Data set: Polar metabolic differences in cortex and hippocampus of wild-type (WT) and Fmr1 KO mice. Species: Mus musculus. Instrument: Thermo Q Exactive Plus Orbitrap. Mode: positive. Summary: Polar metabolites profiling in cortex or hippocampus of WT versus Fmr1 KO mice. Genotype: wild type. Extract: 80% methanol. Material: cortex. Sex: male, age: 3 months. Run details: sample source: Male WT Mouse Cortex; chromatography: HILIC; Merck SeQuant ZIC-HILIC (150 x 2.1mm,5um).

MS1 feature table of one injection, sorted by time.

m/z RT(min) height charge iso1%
105.954 0.83 4.2e5 - -
382.041 0.83 3.5e5 - -
278.038 0.83 3.5e5 1 14
183.186 0.83 3.3e5 - -
224.914 0.83 3.3e5 - -
139.123 0.83 2.9e5 - -
243.185 0.83 2.8e5 - -
409.271 0.83 2.7e5 1 23
226.913 0.83 2.7e5 - -
156.158 0.83 2.7e5 - -
435.167 0.83 2.6e5 1 20
274.097 0.83 2.6e5 - -
290.074 0.83 1.7e5 - -
133.076 0.83 1.7e5 - -
393.297 0.83 1.6e5 - -
423.130 0.83 1.4e5 - -
85.077 0.83 1.4e5 - -
158.083 0.83 1.3e5 - -
127.123 0.83 1.3e5 - -
129.048 0.83 1.3e5 - -
213.138 0.83 1.2e5 - -
276.095 0.83 1.2e5 - -
121.966 0.83 1.0e5 - -
153.139 0.83 9.5e4 - -
229.170 0.83 8.4e4 - -
198.055 0.83 8.3e4 - -
209.107 0.83 8.1e4 - -
292.073 0.83 7.1e4 - -
190.050 0.83 6.2e4 - -
123.965 0.83 5.8e4 - -
146.009 0.83 5.8e4 - -
146.060 0.83 5.7e4 - -
170.060 0.83 4.8e4 - -
154.065 0.83 4.8e4 - -
137.107 0.83 4.5e4 - -
161.107 0.83 4.4e4 - -
147.092 0.83 4.2e4 - -
166.072 0.83 4.2e4 - -
201.138 0.83 4.0e4 - -
130.065 0.83 3.7e4 - -
169.097 0.83 3.5e4 - -
231.149 0.83 3.4e4 - -
214.216 0.83 3.3e4 - -
195.113 0.83 3.1e4 - -
211.126 0.83 3.1e4 - -
182.118 0.83 3.0e4 - -
120.091 0.83 3.0e4 - -
121.101 0.83 3.0e4 - -
240.232 0.83 3.0e4 - -
264.195 0.83 3.0e4 - -
137.065 0.83 2.9e4 - -
235.169 0.83 2.6e4 - -
226.107 0.83 2.3e4 - -
88.022 0.85 3.8e5 - -
112.095 0.85 3.5e4 - -
203.184 0.85 3.1e4 - -
170.154 0.85 2.9e4 - -
120.066 0.85 2.6e4 - -
236.028 0.88 2.1e5 - -
214.159 0.88 3.7e4 - -
130.164 0.88 3.4e4 - -
209.154 0.88 2.7e4 - -
290.269 0.93 2.9e4 - -
108.056 0.95 3.4e4 - -
79.042 0.95 3.0e4 - -
92.037 0.98 4.3e5 - -
103.087 0.98 3.1e4 - -
230.248 0.98 3.1e4 - -
168.102 0.98 3.0e4 - -
154.097 0.98 2.1e4 - -
158.118 1.00 3.3e4 - -
118.083 1.02 4.3e4 - -
128.082 1.02 3.2e4 - -
240.170 1.02 2.4e4 - -
409.183 1.02 1.9e4 - -
86.097 1.05 6.5e5 - -
103.956 1.05 5.2e5 - -
278.038 1.05 2.8e5 - -
105.954 1.05 2.2e5 - -
232.040 1.05 1.2e5 - -
222.112 1.05 4.6e4 - -
129.070 1.05 3.3e4 - -
150.103 1.05 2.8e4 - -
176.107 1.05 2.5e4 - -
165.091 1.05 2.4e4 - -
134.096 1.05 2.2e4 - -
154.123 1.07 4.0e4 - -
263.081 1.07 2.7e4 - -
92.058 1.07 2.2e4 - -
201.112 1.10 3.0e4 - -
214.180 1.10 2.7e4 - -
237.221 1.10 1.9e4 - -
92.037 1.15 4.6e5 - -
130.154 1.15 5.6e4 - -
209.190 1.15 3.0e4 - -
164.136 1.15 2.9e4 - -
240.232 1.15 2.9e4 - -
195.138 1.15 2.5e4 - -
103.956 1.19 4.5e5 - -
435.167 1.19 2.3e5 - -
105.954 1.19 2.2e5 - -
130.164 1.19 5.4e4 - -
245.165 1.19 5.1e4 - -
410.274 1.19 4.5e4 - -
144.065 1.19 4.2e4 - -
463.198 1.19 4.0e4 - -
314.284 1.19 4.0e4 - -
197.165 1.19 3.9e4 - -
163.087 1.19 3.6e4 - -
149.082 1.19 3.5e4 - -
173.165 1.19 3.5e4 - -
184.189 1.19 3.3e4 - -
82.066 1.19 3.2e4 - -
188.092 1.19 3.2e4 - -
210.196 1.19 3.1e4 - -
214.216 1.19 3.1e4 - -
201.204 1.19 2.7e4 - -
121.065 1.19 2.6e4 - -
295.226 1.19 2.5e4 - -
155.081 1.19 2.5e4 - -
198.079 1.22 4.4e4 - -
187.096 1.22 3.6e4 - -
271.226 1.22 3.5e4 - -
82.014 1.22 3.5e4 - -
95.050 1.22 3.4e4 - -
131.156 1.22 2.9e4 - -
97.040 1.22 2.6e4 - -
105.045 1.22 1.9e4 - -
115.123 1.24 5.1e4 - -
101.071 1.24 3.9e4 - -
146.009 1.24 3.8e4 - -
167.118 1.24 3.0e4 - -
133.086 1.24 2.8e4 - -
177.127 1.24 2.7e4 - -
86.061 1.27 5.6e5 - -
278.038 1.27 3.8e5 - -
145.985 1.27 2.0e5 - -
74.072 1.27 1.9e5 - -
274.097 1.27 1.6e5 - -
158.083 1.27 1.4e5 - -
226.913 1.27 1.3e5 - -
280.036 1.27 1.3e5 - -
224.914 1.27 1.2e5 - -
236.027 1.27 1.2e5 - -
290.074 1.27 1.2e5 - -
209.107 1.27 5.1e4 - -
147.092 1.27 4.4e4 - -
184.133 1.27 2.3e4 - -
213.123 1.27 2.2e4 - -
212.106 1.29 5.4e4 - -
274.274 1.29 3.3e4 - -
184.170 1.29 3.1e4 - -
119.049 1.29 2.3e4 - -
130.154 1.32 5.4e4 - -
237.196 1.32 4.3e4 - -
186.124 1.32 3.2e4 - -
161.111 1.32 2.2e4 - -
92.948 1.36 1.1e5 - -
470.420 1.36 5.0e4 - -
132.166 1.36 3.5e4 - -
726.587 1.39 1.5e5 1 41
832.533 1.39 8.7e4 - -
904.590 1.41 6.3e5 1 44
599.503 1.41 5.8e5 1 49
548.334 1.41 4.2e5 1 31
887.564 1.41 4.1e5 1 57
812.544 1.41 3.3e5 1 50
577.519 1.41 3.3e5 1 43
92.949 1.41 2.1e5 - -
651.534 1.41 2.1e5 1 42
814.557 1.41 1.9e5 1 43
84.619 1.41 1.7e5 - -
859.531 1.41 1.4e5 1 64
885.548 1.41 1.2e5 1 61
551.503 1.41 1.2e5 - -
744.595 1.41 1.2e5 - -
834.528 1.41 1.1e5 - -
884.542 1.41 1.1e5 - -
554.176 1.41 1.1e5 - -
890.637 1.41 9.7e4 - -
93.060 1.41 9.3e4 - -
475.297 1.41 7.7e4 - -
623.504 1.41 5.9e4 - -
603.534 1.41 5.7e4 - -
790.562 1.44 6.5e5 1 47
662.571 1.44 5.3e5 1 46
764.521 1.44 4.8e5 1 45
788.543 1.44 4.6e5 1 45
562.350 1.44 3.9e5 1 33
353.196 1.44 3.3e5 - -
762.529 1.44 3.1e5 1 41
625.519 1.44 3.0e5 1 45
840.575 1.44 2.9e5 1 56
371.101 1.44 2.7e5 1 22
530.347 1.44 2.5e5 1 25
766.533 1.44 1.7e5 1 52
81.730 1.44 1.7e5 - -
876.558 1.44 1.6e5 1 54
86.951 1.44 1.6e5 - -
902.574 1.44 1.2e5 - -
830.554 1.44 1.2e5 - -
874.579 1.44 1.1e5 1 46
520.303 1.44 1.1e5 - -
792.670 1.44 1.1e5 - -
600.468 1.44 9.9e4 - -
644.494 1.44 9.6e4 - -
658.540 1.44 9.5e4 - -
856.570 1.44 9.3e4 - -
858.584 1.44 8.6e4 - -
780.553 1.44 8.5e4 - -
816.573 1.44 7.9e4 - -
337.201 1.44 7.8e4 - -
546.356 1.44 7.4e4 - -
466.410 1.44 6.9e4 - -
660.556 1.44 6.7e4 - -
814.521 1.44 6.5e4 - -
864.522 1.44 5.3e4 - -
748.527 1.46 5.6e5 1 52
832.584 1.46 4.0e5 1 59
680.480 1.46 2.6e5 1 52
341.305 1.46 2.0e5 - -
724.527 1.46 2.0e5 1 65
564.535 1.46 2.0e5 1 51
774.564 1.46 1.9e5 1 46
628.194 1.46 1.5e5 - -
297.082 1.46 1.4e5 - -
846.547 1.46 1.3e5 - -
512.415 1.46 1.3e5 - -
368.388 1.46 1.2e5 - -
818.589 1.46 1.2e5 - -
634.541 1.46 1.2e5 - -
556.441 1.46 1.2e5 - -
774.538 1.46 1.1e5 - -
708.511 1.46 1.1e5 1 53
702.213 1.46 1.0e5 - -
629.194 1.46 1.0e5 - -
445.120 1.46 9.5e4 - -
605.550 1.46 9.1e4 - -
501.285 1.46 8.3e4 - -
870.547 1.46 8.1e4 - -
802.594 1.46 7.9e4 - -
558.379 1.46 7.9e4 - -
281.051 1.46 7.8e4 - -
610.335 1.46 7.5e4 - -
340.357 1.46 7.1e4 - -
383.330 1.46 6.9e4 - -
730.538 1.46 6.6e4 - -
872.563 1.46 6.5e4 - -
862.545 1.46 6.3e4 - -
820.602 1.46 5.8e4 - -
463.131 1.46 5.7e4 - -
338.341 1.49 2.6e5 - -
298.310 1.49 2.4e5 - -
284.295 1.49 2.3e5 - -
622.407 1.49 2.3e5 1 45
339.289 1.49 2.0e5 - -
223.063 1.49 1.9e5 - -
313.273 1.49 1.9e5 - -
740.520 1.49 1.6e5 1 55
612.556 1.49 1.4e5 1 38
747.572 1.49 1.3e5 - -
81.394 1.49 1.2e5 - -
838.630 1.49 1.2e5 1 58
760.527 1.49 1.1e5 - -
650.439 1.49 1.0e5 - -
149.045 1.49 1.0e5 - -
355.069 1.49 9.6e4 - -
89.618 1.49 9.0e4 - -
105.070 1.49 8.2e4 - -
87.063 1.49 7.8e4 - -
380.337 1.49 7.4e4 - -
408.368 1.49 6.5e4 - -
78.504 1.49 6.2e4 - -
610.184 1.49 6.1e4 - -
314.269 1.49 6.1e4 - -
84.285 1.49 6.0e4 - -
81.506 1.49 5.9e4 - -
452.394 1.49 5.9e4 - -
496.421 1.49 5.8e4 - -
312.326 1.51 3.6e5 - -
449.348 1.51 3.0e5 1 28
746.605 1.51 2.9e5 1 54
505.411 1.51 2.4e5 1 42
183.186 1.51 2.4e5 - -
73.077 1.51 2.2e5 - -
594.376 1.51 2.1e5 - -
74.072 1.51 1.7e5 - -
744.553 1.51 1.7e5 - -
774.601 1.51 1.3e5 1 46
468.390 1.51 1.2e5 - -
90.066 1.51 1.2e5 - -
143.118 1.51 1.2e5 - -
424.363 1.51 1.0e5 - -
270.279 1.51 1.0e5 - -
326.341 1.51 1.0e5 - -
85.077 1.51 8.8e4 - -
87.400 1.51 8.5e4 - -
84.732 1.51 8.0e4 - -
190.144 1.51 7.9e4 - -
508.545 1.51 7.5e4 - -
666.434 1.51 7.1e4 - -
84.620 1.53 5.2e5 - -
81.730 1.53 3.7e5 - -
703.574 1.53 3.3e5 1 38
699.245 1.53 3.3e5 1 29
773.944 1.53 2.3e5 2 90
81.617 1.53 2.0e5 - -
421.317 1.53 1.9e5 - -
718.537 1.53 1.7e5 - -
125.000 1.53 1.7e5 - -
580.361 1.53 1.6e5 - -
608.392 1.53 1.5e5 - -
814.631 1.53 1.3e5 - -
720.589 1.53 1.1e5 - -
718.574 1.53 1.1e5 - -
638.402 1.53 6.8e4 - -
746.569 1.56 2.5e5 - -
750.541 1.56 1.8e5 1 45
81.289 1.56 1.7e5 - -
720.553 1.56 1.6e5 1 49
940.496 1.56 1.4e5 2 66
748.583 1.56 1.4e5 - -
87.624 1.56 1.2e5 - -
728.559 1.56 1.2e5 - -
84.733 1.56 9.4e4 - -
334.113 1.56 8.3e4 - -
81.841 1.56 7.4e4 - -
87.735 1.56 6.1e4 - -
620.392 1.56 5.6e4 - -
808.664 1.56 5.5e4 - -
776.556 1.58 3.9e5 1 50
752.558 1.58 3.1e5 1 60
84.507 1.58 3.0e5 - -
770.561 1.58 1.4e5 - -
796.585 1.58 1.4e5 - -
783.650 1.58 1.0e5 - -
81.401 1.58 6.7e4 - -
800.660 1.61 2.6e5 1 45
702.542 1.61 2.1e5 1 41
784.663 1.61 1.1e5 - -
719.541 1.61 1.0e5 - -
826.676 1.61 6.7e4 - -
530.325 1.61 6.5e4 - -
648.629 1.61 5.6e4 - -
728.603 1.63 5.3e5 - -
401.341 1.63 4.5e5 1 31
454.155 1.63 4.5e5 1 22
369.351 1.63 4.2e5 1 36
710.593 1.63 3.1e5 1 40
828.691 1.63 2.2e5 1 56
73.137 1.63 1.9e5 - -
546.524 1.63 1.8e5 - -
293.106 1.63 1.6e5 - -
592.324 1.63 1.2e5 - -
780.589 1.63 1.1e5 - -
576.571 1.63 9.7e4 - -
745.556 1.63 8.4e4 - -
196.060 1.63 8.0e4 - -
594.583 1.63 6.9e4 - -
367.336 1.63 5.6e4 - -
340.292 1.63 4.9e4 - -
810.680 1.65 3.8e5 1 51
303.231 1.65 2.0e5 - -
812.694 1.65 2.0e5 - -
782.646 1.65 2.0e5 - -
385.346 1.65 1.4e5 - -
73.025 1.65 1.4e5 - -
928.005 1.65 1.4e5 2 97
526.314 1.65 1.1e5 - -
167.034 1.65 7.5e4 - -
232.081 1.65 5.3e4 - -
601.335 1.68 1.5e5 - -
860.313 1.68 1.4e5 - -
300.253 1.68 1.0e5 - -
891.659 1.68 1.0e5 - -
385.273 1.68 9.6e4 - -
299.258 1.68 8.4e4 - -
379.190 1.68 7.9e4 - -
263.237 1.68 6.2e4 - -
337.274 1.68 5.8e4 - -
263.200 1.70 4.8e5 1 19
204.087 1.70 2.8e5 - -
138.055 1.70 2.5e5 - -
933.508 1.70 2.1e5 2 74
186.076 1.70 1.9e5 - -
918.485 1.70 1.7e5 2 114
571.286 1.70 1.1e5 - -
179.034 1.70 1.1e5 - -
281.247 1.70 1.1e5 - -
936.519 1.70 8.6e4 2 81
281.211 1.70 8.3e4 - -
214.071 1.70 8.2e4 - -
102.221 1.70 8.1e4 - -
285.206 1.70 7.7e4 - -
550.547 1.70 7.5e4 - -
288.199 1.70 6.0e4 - -
581.308 1.70 5.9e4 - -
361.273 1.73 4.1e5 1 33
583.324 1.73 3.2e5 1 34
482.324 1.73 2.0e5 - -
